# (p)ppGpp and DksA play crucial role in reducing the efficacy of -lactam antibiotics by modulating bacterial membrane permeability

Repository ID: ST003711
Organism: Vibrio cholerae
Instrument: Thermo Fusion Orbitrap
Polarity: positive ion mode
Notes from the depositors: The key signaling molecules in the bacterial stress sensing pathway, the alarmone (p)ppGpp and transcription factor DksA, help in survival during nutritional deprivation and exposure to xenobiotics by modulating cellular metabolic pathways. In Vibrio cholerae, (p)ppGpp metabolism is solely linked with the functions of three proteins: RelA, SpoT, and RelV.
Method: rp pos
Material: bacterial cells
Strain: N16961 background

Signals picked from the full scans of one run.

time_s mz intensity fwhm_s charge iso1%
813 431.0860 5.2e3 12 - -
814 141.0909 1.4e4 9 - -
814 127.9794 5.5e3 36 - -
814 153.0547 5.2e3 16 - -
814 279.2724 4.0e3 12 - -
816 129.0544 8.6e3 9 - -
816 469.0991 4.7e3 9 - -
816 221.1173 4.4e3 16 - -
816 115.0867 4.0e3 14 - -
820 362.1387 4.5e3 19 - -
821 148.9758 3.8e4 11 - -
821 207.2108 6.6e3 48 - -
821 239.0762 5.2e3 7 - -
825 181.0859 5.3e3 21 - -
825 217.1588 4.1e3 18 - -
827 112.0758 4.4e3 34 - -
827 265.2163 4.2e3 14 - -
827 174.0761 4.0e3 19 - -
828 208.1777 5.4e3 16 - -
828 175.0965 5.1e3 34 - -
